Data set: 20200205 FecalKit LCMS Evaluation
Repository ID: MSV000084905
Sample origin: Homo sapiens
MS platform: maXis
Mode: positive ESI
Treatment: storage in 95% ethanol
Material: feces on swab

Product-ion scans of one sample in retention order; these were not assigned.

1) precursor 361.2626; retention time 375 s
(361.264 1.000) | (359.244 0.136) | (149.109 0.119) | (189.142 0.106) | (161.108 0.104) | (359.281 0.103) | (177.148 0.099) | (135.093 0.086) | (93.039 0.085) | (184.109 0.066)

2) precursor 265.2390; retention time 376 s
(265.239 1.000) | (247.226 0.405) | (149.111 0.104) | (97.073 0.101) | (135.094 0.089) | (81.039 0.089) | (111.089 0.087) | (121.075 0.086) | (163.128 0.070) | (137.110 0.067)

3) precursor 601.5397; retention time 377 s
(283.251 1.000) | (265.239 0.239) | (284.255 0.207) | (247.228 0.112) | (266.242 0.045) | (149.110 0.041) | (135.093 0.036) | (153.106 0.032) | (139.088 0.030) | (163.127 0.029)

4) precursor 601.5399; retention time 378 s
(283.251 1.000) | (265.239 0.261) | (284.255 0.218) | (247.227 0.135) | (266.243 0.054) | (149.110 0.047) | (135.092 0.042) | (153.106 0.040) | (167.122 0.035) | (139.088 0.034)

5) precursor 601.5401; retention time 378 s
(283.251 1.000) | (265.239 0.257) | (284.255 0.226) | (247.228 0.127) | (266.243 0.052) | (135.093 0.046) | (149.110 0.039) | (139.088 0.035) | (153.105 0.034) | (163.127 0.032)

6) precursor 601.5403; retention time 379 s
(283.251 1.000) | (265.240 0.211) | (284.255 0.191) | (247.227 0.098) | (266.242 0.036) | (135.093 0.032) | (149.110 0.029) | (139.089 0.028) | (125.071 0.028) | (185.135 0.027)

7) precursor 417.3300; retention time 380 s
(417.329 1.000) | (137.036 0.707) | (207.085 0.103) | (177.071 0.076) | (399.317 0.069) | (138.041 0.049) | (217.104 0.048) | (203.087 0.039) | (179.088 0.038) | (189.072 0.036)

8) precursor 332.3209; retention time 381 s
(332.321 1.000) | (119.060 0.186) | (240.254 0.160) | (91.024 0.127) | (212.220 0.039) | (241.257 0.039) | (120.063 0.020) | (92.029 0.019) | (95.056 0.017) | (219.193 0.016)

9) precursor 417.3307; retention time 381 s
(417.331 1.000) | (137.035 0.650) | (207.083 0.107) | (177.072 0.094) | (138.040 0.038) | (163.053 0.037) | (399.317 0.036) | (123.091 0.035) | (109.073 0.034) | (203.089 0.032)

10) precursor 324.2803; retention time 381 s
(324.278 1.000) | (109.075 0.228) | (95.055 0.221) | (123.093 0.217) | (322.231 0.188) | (81.038 0.150) | (306.270 0.148) | (265.238 0.146) | (265.134 0.110) | (155.089 0.107)

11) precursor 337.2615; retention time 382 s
(337.263 1.000) | (268.285 0.096) | (335.250 0.034) | (83.053 0.025) | (269.288 0.023) | (109.073 0.022) | (254.270 0.020) | (335.303 0.020) | (335.169 0.019) | (91.026 0.017)

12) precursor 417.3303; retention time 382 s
(417.331 1.000) | (137.036 0.633) | (95.055 0.065) | (191.086 0.054) | (138.039 0.053) | (207.082 0.051) | (399.268 0.050) | (83.056 0.043) | (109.075 0.043) | (399.322 0.043)

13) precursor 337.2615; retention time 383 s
(337.262 1.000) | (268.286 0.179) | (269.288 0.029) | (83.055 0.027) | (245.214 0.024) | (335.255 0.019) | (335.761 0.019) | (113.032 0.017) | (334.763 0.014) | (137.112 0.014)

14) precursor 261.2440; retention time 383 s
(261.244 1.000) | (121.076 0.395) | (135.093 0.225) | (95.057 0.166) | (81.039 0.117) | (109.075 0.113) | (79.024 0.105) | (149.108 0.080) | (107.058 0.067) | (93.040 0.063)

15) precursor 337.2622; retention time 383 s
(337.262 1.000) | (268.286 0.277) | (113.033 0.055) | (87.014 0.036) | (123.091 0.033) | (147.093 0.033) | (159.094 0.025) | (121.073 0.023) | (175.128 0.023) | (319.257 0.022)

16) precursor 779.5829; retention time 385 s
(359.247 1.000) | (443.308 0.604) | (360.250 0.265) | (444.311 0.184) | (361.255 0.033) | (445.314 0.031) | (461.321 0.023)

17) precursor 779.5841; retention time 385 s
(359.247 1.000) | (443.308 0.606) | (360.251 0.237) | (444.311 0.157) | (445.311 0.029) | (461.319 0.024) | (361.254 0.024)

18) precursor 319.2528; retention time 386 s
(113.033 1.000) | (319.253 0.380) | (87.014 0.332) | (245.212 0.157) | (223.152 0.135) | (95.019 0.120) | (95.056 0.120) | (81.039 0.110) | (133.077 0.102) | (131.061 0.091)

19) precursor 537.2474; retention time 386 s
(537.247 1.000) | (478.232 0.116) | (419.215 0.076) | (405.200 0.065) | (477.226 0.052) | (463.208 0.045) | (404.193 0.041) | (464.208 0.030) | (406.204 0.029) | (420.220 0.026)

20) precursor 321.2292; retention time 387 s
(321.230 1.000) | (113.033 0.519) | (87.014 0.198) | (319.253 0.178) | (245.211 0.148) | (121.075 0.083) | (301.240 0.073) | (197.136 0.069) | (283.229 0.066) | (81.039 0.060)

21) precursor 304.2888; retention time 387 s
(304.288 1.000) | (80.018 0.114) | (111.085 0.006) | (302.270 0.006)

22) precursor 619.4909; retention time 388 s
(321.230 1.000) | (322.233 0.195) | (323.237 0.026)

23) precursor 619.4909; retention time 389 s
(321.230 1.000) | (322.234 0.188) | (323.237 0.024)

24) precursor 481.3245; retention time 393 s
(481.326 1.000) | (165.068 0.086) | (154.986 0.080) | (479.348 0.041) | (319.210 0.034) | (321.272 0.031) | (135.093 0.030) | (265.197 0.028) | (146.082 0.027) | (317.232 0.027)

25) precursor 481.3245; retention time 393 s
(481.327 1.000) | (165.069 0.078) | (229.031 0.067) | (154.987 0.055) | (97.072 0.037) | (479.356 0.037) | (317.234 0.032) | (131.063 0.031) | (479.265 0.030) | (430.231 0.030)

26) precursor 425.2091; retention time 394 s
(425.210 1.000) | (324.316 0.319) | (325.320 0.061) | (410.298 0.054) | (281.122 0.052) | (299.248 0.048) | (365.195 0.047) | (165.069 0.046) | (387.227 0.036) | (423.201 0.035)

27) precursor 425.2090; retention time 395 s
(425.208 1.000) | (324.313 0.472) | (154.987 0.106) | (423.378 0.084) | (365.181 0.067) | (161.109 0.060) | (183.023 0.055) | (410.298 0.052) | (81.038 0.051) | (136.910 0.050)

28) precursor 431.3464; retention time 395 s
(431.346 1.000) | (151.053 0.793) | (221.100 0.092) | (152.056 0.079) | (413.333 0.066) | (191.089 0.062) | (203.089 0.052) | (177.072 0.046) | (205.105 0.045) | (231.123 0.033)

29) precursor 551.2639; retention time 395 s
(551.264 1.000) | (523.267 0.179) | (524.270 0.066) | (451.242 0.049) | (495.265 0.041) | (407.217 0.039) | (436.217 0.038) | (408.222 0.036) | (507.240 0.031) | (435.217 0.030)

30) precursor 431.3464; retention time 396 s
(431.346 1.000) | (151.053 0.637) | (221.101 0.070) | (191.088 0.068) | (413.334 0.065) | (152.057 0.064) | (203.089 0.046) | (177.071 0.039) | (217.106 0.031) | (205.104 0.030)

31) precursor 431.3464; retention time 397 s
(431.347 1.000) | (151.053 0.637) | (413.336 0.071) | (221.100 0.060) | (152.057 0.056) | (191.089 0.050) | (217.106 0.042) | (203.088 0.042) | (231.124 0.039) | (205.106 0.031)

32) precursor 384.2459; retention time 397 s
(384.246 1.000) | (135.020 0.465) | (161.038 0.105) | (283.157 0.080) | (131.023 0.079) | (311.156 0.049) | (382.332 0.034) | (175.055 0.030) | (149.034 0.029) | (86.066 0.026)

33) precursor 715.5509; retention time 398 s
(361.262 1.000) | (377.259 0.772) | (362.265 0.242) | (378.263 0.161) | (358.255 0.051) | (363.271 0.045) | (375.242 0.037) | (366.251 0.033) | (366.749 0.029) | (358.758 0.026)

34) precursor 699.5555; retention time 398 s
(361.263 1.000) | (362.267 0.230) | (358.254 0.107) | (358.756 0.054) | (527.401 0.048) | (527.902 0.034) | (363.269 0.030) | (189.102 0.030)

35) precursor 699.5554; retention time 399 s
(361.263 1.000) | (362.266 0.235) | (358.255 0.108) | (358.756 0.055) | (527.402 0.052) | (527.903 0.041) | (363.270 0.027) | (189.102 0.024)

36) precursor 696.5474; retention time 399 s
(361.263 1.000) | (362.267 0.159) | (358.255 0.129) | (527.401 0.076) | (358.756 0.071) | (527.902 0.041) | (189.103 0.034) | (198.109 0.024)

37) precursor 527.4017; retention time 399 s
(358.254 1.000) | (358.755 0.469) | (189.102 0.182) | (198.108 0.137) | (524.373 0.075) | (359.257 0.072) | (377.230 0.070) | (527.406 0.069) | (184.052 0.060) | (525.374 0.057)

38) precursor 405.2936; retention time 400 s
(151.053 1.000) | (387.281 0.202) | (191.088 0.131) | (152.056 0.117) | (388.286 0.069) | (403.276 0.068) | (123.054 0.027) | (405.290 0.025) | (177.069 0.025) | (205.105 0.021)

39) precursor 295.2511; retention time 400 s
(295.252 1.000) | (113.033 0.793) | (95.020 0.145) | (114.036 0.073) | (87.014 0.065) | (109.074 0.040) | (83.055 0.031) | (123.093 0.025) | (79.020 0.019) | (277.239 0.018)

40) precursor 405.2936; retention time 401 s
(151.053 1.000) | (387.282 0.253) | (191.088 0.136) | (152.057 0.082) | (388.287 0.075) | (403.275 0.032) | (205.107 0.031) | (123.054 0.028) | (192.094 0.020)

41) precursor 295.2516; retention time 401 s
(295.252 1.000) | (113.033 0.786) | (95.020 0.119) | (87.014 0.048) | (114.037 0.033) | (95.057 0.031) | (121.076 0.019) | (79.024 0.017) | (109.076 0.017)

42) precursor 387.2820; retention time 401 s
(191.088 1.000) | (387.280 0.668) | (151.053 0.397) | (205.105 0.355) | (177.073 0.266) | (175.093 0.170) | (97.037 0.128) | (385.297 0.116) | (189.107 0.111) | (176.061 0.108)

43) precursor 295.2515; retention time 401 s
(295.252 1.000) | (113.033 0.555) | (95.020 0.105) | (87.013 0.088) | (114.036 0.037) | (109.072 0.034) | (81.039 0.028) | (95.057 0.028) | (119.060 0.020) | (135.095 0.016)

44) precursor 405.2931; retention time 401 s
(151.053 1.000) | (387.282 0.151) | (191.087 0.145) | (152.056 0.089) | (123.055 0.043) | (403.277 0.036) | (388.289 0.035) | (177.070 0.028) | (405.293 0.026) | (192.093 0.023)

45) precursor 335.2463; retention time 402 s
(335.247 1.000) | (83.055 0.093) | (219.195 0.092) | (310.216 0.079) | (91.026 0.073) | (149.110 0.070) | (268.286 0.068) | (216.102 0.060) | (317.256 0.059) | (130.973 0.054)

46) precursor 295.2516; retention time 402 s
(295.252 1.000) | (113.033 0.621) | (114.038 0.063) | (87.013 0.054) | (95.021 0.048) | (81.038 0.047) | (133.080 0.042) | (83.055 0.040) | (95.057 0.037) | (121.074 0.028)

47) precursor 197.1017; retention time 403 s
(130.977 1.000) | (81.039 0.403) | (148.989 0.396) | (197.100 0.301) | (112.963 0.180) | (183.097 0.142) | (167.003 0.139) | (109.072 0.134) | (82.951 0.117) | (93.041 0.103)

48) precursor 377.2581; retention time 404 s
(377.259 1.000) | (375.243 0.453) | (374.752 0.011)

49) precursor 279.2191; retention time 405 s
(279.221 1.000) | (109.075 0.492) | (123.092 0.333) | (81.039 0.328) | (95.057 0.293) | (223.151 0.124) | (137.109 0.100) | (209.135 0.093) | (261.209 0.091) | (121.075 0.073)

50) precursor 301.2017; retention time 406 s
(301.200 1.000) | (80.017 0.545) | (249.883 0.183) | (252.124 0.168) | (212.131 0.162) | (240.089 0.144) | (284.251 0.141) | (299.259 0.138) | (292.165 0.135) | (282.278 0.132)

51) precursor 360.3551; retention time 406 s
(360.357 1.000) | (119.059 0.759) | (240.250 0.131) | (317.171 0.098) | (120.060 0.088) | (335.181 0.076) | (318.170 0.054) | (242.268 0.043) | (294.300 0.043) | (163.126 0.039)

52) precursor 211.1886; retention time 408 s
(95.056 1.000) | (109.072 0.626) | (81.040 0.566) | (85.070 0.482) | (97.073 0.358) | (123.090 0.267) | (83.055 0.195) | (111.095 0.115) | (201.075 0.107) | (193.174 0.095)

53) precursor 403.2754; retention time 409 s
(403.275 1.000) | (401.258 0.295) | (343.255 0.015) | (279.187 0.012) | (267.150 0.010) | (121.075 0.008) | (82.980 0.008) | (141.067 0.007) | (165.043 0.007) | (255.195 0.006)

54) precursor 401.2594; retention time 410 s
(401.260 1.000) | (399.293 0.037) | (297.202 0.021) | (83.057 0.014) | (356.985 0.014) | (327.266 0.013) | (323.223 0.009) | (285.135 0.009) | (149.107 0.009) | (149.042 0.008)

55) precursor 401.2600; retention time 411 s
(401.261 1.000) | (293.203 0.041) | (399.228 0.035) | (399.294 0.031) | (151.053 0.025) | (95.055 0.021) | (149.076 0.021) | (388.221 0.019) | (322.137 0.018) | (167.015 0.017)

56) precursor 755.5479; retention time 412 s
(375.243 1.000) | (403.276 0.843) | (376.246 0.270) | (404.278 0.149) | (401.261 0.083) | (405.277 0.055) | (402.266 0.052) | (694.578 0.049) | (377.251 0.041) | (255.198 0.040)

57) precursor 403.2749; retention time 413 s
(403.275 1.000) | (401.258 0.159) | (401.189 0.006) | (180.086 0.006) | (159.025 0.006)

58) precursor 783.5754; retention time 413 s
(403.274 1.000) | (401.258 0.417) | (404.279 0.241) | (402.261 0.116) | (405.282 0.038) | (486.268 0.021)

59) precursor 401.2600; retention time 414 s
(401.260 1.000) | (399.319 0.017) | (180.080 0.013) | (247.155 0.011) | (369.254 0.011) | (123.093 0.010) | (147.095 0.010) | (137.069 0.010) | (399.195 0.010) | (136.097 0.009)

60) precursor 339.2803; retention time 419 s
(95.056 1.000) | (81.039 0.969) | (109.075 0.463) | (121.075 0.393) | (83.057 0.378) | (97.072 0.323) | (149.111 0.319) | (261.244 0.300) | (135.093 0.258) | (93.040 0.237)

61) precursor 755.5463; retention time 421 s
(401.260 1.000) | (377.259 0.730) | (405.292 0.348) | (402.263 0.277) | (378.258 0.080) | (406.297 0.047) | (752.590 0.026) | (403.260 0.024) | (694.571 0.024) | (379.264 0.022)

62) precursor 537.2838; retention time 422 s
(537.283 1.000) | (509.287 0.234) | (421.233 0.093) | (407.215 0.080) | (422.238 0.074) | (510.288 0.065) | (437.264 0.058) | (449.228 0.038) | (522.259 0.037) | (435.248 0.032)

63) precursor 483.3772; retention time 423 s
(483.377 1.000) | (481.362 0.138) | (243.217 0.090) | (111.090 0.042) | (81.037 0.039) | (225.205 0.039) | (261.231 0.034) | (85.071 0.032) | (95.058 0.028) | (121.078 0.027)

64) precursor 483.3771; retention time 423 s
(483.378 1.000) | (481.361 0.356) | (243.218 0.051) | (481.284 0.033) | (225.208 0.029) | (154.989 0.022) | (125.110 0.022) | (151.128 0.018) | (244.220 0.018) | (480.352 0.017)

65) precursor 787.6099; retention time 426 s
(405.291 1.000) | (406.295 0.271) | (403.275 0.135) | (404.277 0.051) | (401.258 0.046) | (407.296 0.033) | (402.265 0.024)

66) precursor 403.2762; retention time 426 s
(403.275 1.000) | (401.259 0.149) | (401.338 0.030) | (337.196 0.019) | (319.185 0.017) | (109.074 0.012) | (121.074 0.008) | (299.176 0.007) | (383.313 0.007) | (223.152 0.006)

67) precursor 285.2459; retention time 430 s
(285.249 1.000) | (145.080 0.186) | (243.216 0.167) | (283.267 0.159) | (131.063 0.155) | (133.077 0.150) | (203.157 0.118) | (173.119 0.108) | (187.127 0.099) | (117.040 0.087)

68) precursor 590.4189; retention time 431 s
(400.266 1.000) | (400.770 0.545) | (359.217 0.205) | (210.109 0.187) | (401.272 0.158) | (219.116 0.072) | (377.228 0.066) | (401.229 0.061) | (419.242 0.047) | (360.223 0.045)

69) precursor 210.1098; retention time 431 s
(210.110 1.000) | (98.947 0.606) | (198.109 0.284) | (168.094 0.145) | (96.062 0.140) | (150.082 0.130) | (79.024 0.100) | (96.968 0.100) | (124.049 0.097) | (180.093 0.097)

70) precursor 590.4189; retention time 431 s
(400.266 1.000) | (400.769 0.501) | (210.109 0.186) | (359.218 0.184) | (401.270 0.140) | (219.116 0.116) | (377.229 0.100) | (401.226 0.055) | (402.262 0.039) | (189.103 0.036)

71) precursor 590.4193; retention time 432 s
(400.266 1.000) | (400.767 0.471) | (210.110 0.192) | (359.219 0.170) | (401.268 0.112) | (219.115 0.100) | (401.230 0.060) | (377.228 0.057) | (321.270 0.035) | (402.230 0.033)

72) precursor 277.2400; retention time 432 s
(277.240 1.000) | (95.020 0.362) | (83.055 0.039) | (81.001 0.025) | (97.071 0.021) | (96.023 0.019) | (83.019 0.013) | (135.093 0.012) | (133.072 0.011) | (119.061 0.010)

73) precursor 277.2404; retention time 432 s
(277.240 1.000) | (95.020 0.431) | (95.057 0.027) | (81.003 0.022) | (96.024 0.017) | (109.038 0.016) | (121.078 0.015) | (81.039 0.015) | (123.056 0.014) | (133.075 0.012)

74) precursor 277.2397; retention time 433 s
(277.241 1.000) | (95.021 0.432) | (83.056 0.065) | (96.024 0.051) | (95.055 0.036) | (120.064 0.036) | (147.096 0.031) | (97.072 0.028) | (119.059 0.027) | (121.078 0.024)

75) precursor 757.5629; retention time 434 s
(403.275 1.000) | (377.258 0.996) | (378.262 0.337) | (404.279 0.271) | (405.288 0.083) | (400.248 0.073) | (399.245 0.072) | (754.600 0.034) | (379.265 0.030) | (755.600 0.025)

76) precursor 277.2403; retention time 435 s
(277.240 1.000) | (95.021 0.502) | (96.025 0.060) | (81.005 0.047) | (83.056 0.042) | (121.073 0.029) | (105.041 0.023) | (81.037 0.021) | (93.041 0.020) | (123.021 0.019)

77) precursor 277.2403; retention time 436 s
(277.238 1.000) | (95.021 0.335) | (81.047 0.053) | (109.040 0.029) | (163.072 0.029) | (236.064 0.029) | (133.074 0.026) | (83.055 0.025) | (261.209 0.023) | (229.090 0.022)

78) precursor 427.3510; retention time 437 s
(165.069 1.000) | (427.350 0.612) | (166.073 0.194) | (205.105 0.133) | (206.109 0.120) | (191.087 0.109) | (203.089 0.090) | (149.073 0.082) | (163.090 0.077) | (203.124 0.067)

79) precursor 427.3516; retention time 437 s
(165.070 1.000) | (427.352 0.666) | (205.105 0.127) | (166.074 0.099) | (149.074 0.096) | (163.090 0.096) | (191.087 0.083) | (177.071 0.081) | (203.090 0.058) | (301.205 0.056)

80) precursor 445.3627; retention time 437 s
(427.353 1.000) | (165.070 0.724) | (428.357 0.208) | (149.074 0.139) | (205.105 0.133) | (166.074 0.112) | (137.073 0.103) | (177.071 0.095) | (95.056 0.091) | (345.271 0.090)

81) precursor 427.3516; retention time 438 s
(165.070 1.000) | (427.351 0.952) | (205.106 0.214) | (149.074 0.125) | (191.088 0.112) | (166.077 0.099) | (177.070 0.086) | (163.090 0.080) | (201.146 0.076) | (345.268 0.074)

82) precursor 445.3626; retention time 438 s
(165.069 1.000) | (427.349 0.766) | (428.354 0.306) | (183.024 0.142) | (191.088 0.105) | (149.073 0.089) | (97.073 0.085) | (399.323 0.085) | (203.088 0.083) | (205.112 0.078)

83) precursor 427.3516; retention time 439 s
(427.353 1.000) | (165.069 0.991) | (409.342 0.431) | (205.107 0.229) | (201.147 0.223) | (215.161 0.165) | (175.129 0.161) | (133.077 0.161) | (166.072 0.151) | (95.057 0.149)

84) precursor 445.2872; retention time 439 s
(445.287 1.000) | (427.351 0.195) | (371.297 0.067) | (165.070 0.066) | (203.163 0.056) | (201.031 0.048) | (195.853 0.045) | (205.107 0.044) | (251.158 0.044) | (181.067 0.042)

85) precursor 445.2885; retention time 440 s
(445.290 1.000) | (124.997 0.285) | (385.260 0.165) | (165.067 0.151) | (369.185 0.137) | (161.111 0.115) | (443.298 0.108) | (427.359 0.106) | (165.032 0.095) | (229.180 0.092)

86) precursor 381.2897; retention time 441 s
(381.291 1.000) | (303.255 0.349) | (113.033 0.313) | (321.270 0.176) | (81.038 0.084) | (95.055 0.077) | (304.256 0.073) | (379.241 0.066) | (109.073 0.065) | (379.305 0.062)

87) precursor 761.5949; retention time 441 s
(403.275 1.000) | (404.282 0.239) | (381.289 0.117) | (405.279 0.031) | (377.260 0.029) | (382.300 0.026)

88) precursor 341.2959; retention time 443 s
(95.056 1.000) | (81.039 0.547) | (123.091 0.480) | (109.075 0.462) | (83.055 0.420) | (281.271 0.382) | (97.071 0.378) | (137.110 0.182) | (263.262 0.163) | (339.274 0.147)

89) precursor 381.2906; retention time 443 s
(381.290 1.000) | (303.258 0.324) | (113.033 0.201) | (321.270 0.173) | (95.020 0.116) | (304.260 0.098) | (95.058 0.054) | (322.277 0.050) | (87.014 0.048) | (225.169 0.047)

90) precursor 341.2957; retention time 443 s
(95.057 1.000) | (109.074 0.765) | (81.039 0.670) | (83.054 0.428) | (111.090 0.410) | (97.073 0.372) | (123.091 0.346) | (281.270 0.324) | (137.109 0.181) | (341.297 0.148)

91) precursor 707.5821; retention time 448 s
(379.274 1.000) | (351.278 0.642) | (380.277 0.268) | (352.282 0.165) | (381.286 0.043)

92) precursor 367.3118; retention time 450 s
(95.056 1.000) | (109.074 0.664) | (289.280 0.554) | (307.295 0.464) | (121.077 0.461) | (365.296 0.449) | (81.039 0.348) | (97.072 0.304) | (107.059 0.293) | (137.109 0.290)

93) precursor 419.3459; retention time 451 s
(177.071 1.000) | (137.036 0.912) | (191.089 0.384) | (163.055 0.218) | (401.335 0.181) | (178.074 0.085) | (138.041 0.083) | (192.090 0.054) | (149.075 0.042) | (402.334 0.035)

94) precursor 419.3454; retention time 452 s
(177.071 1.000) | (137.036 0.953) | (191.089 0.424) | (163.054 0.246) | (401.333 0.168) | (417.332 0.123) | (178.076 0.118) | (419.341 0.112) | (138.040 0.063) | (255.195 0.060)

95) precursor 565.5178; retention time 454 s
(265.240 1.000) | (283.251 0.759) | (266.242 0.248) | (247.227 0.208) | (284.256 0.173) | (529.496 0.171) | (547.508 0.145) | (135.093 0.102) | (83.055 0.100) | (563.428 0.086)

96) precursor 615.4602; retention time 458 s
(615.459 1.000) | (613.448 0.470) | (269.152 0.154) | (612.432 0.075) | (337.228 0.046) | (371.254 0.043) | (146.034 0.036) | (599.462 0.036) | (397.232 0.033) | (321.231 0.032)

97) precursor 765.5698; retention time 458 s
(357.270 1.000) | (729.549 0.390) | (358.273 0.276) | (355.255 0.242) | (730.550 0.187) | (373.266 0.173) | (375.281 0.146) | (747.558 0.124) | (731.564 0.121) | (713.552 0.114)

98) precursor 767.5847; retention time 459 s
(357.271 1.000) | (358.273 0.279) | (355.255 0.117) | (731.561 0.088) | (729.544 0.085) | (713.559 0.074) | (730.546 0.069) | (375.282 0.066) | (714.558 0.051) | (309.248 0.051)

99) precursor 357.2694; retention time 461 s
(357.267 1.000) | (133.077 0.133) | (119.061 0.129) | (123.091 0.127) | (247.158 0.112) | (121.080 0.107) | (149.073 0.106) | (295.242 0.104) | (221.144 0.102) | (95.056 0.097)

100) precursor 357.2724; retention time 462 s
(357.268 1.000) | (109.073 0.200) | (149.069 0.194) | (187.132 0.189) | (135.091 0.183) | (181.102 0.161) | (101.028 0.148) | (355.170 0.142) | (113.034 0.138) | (332.296 0.120)
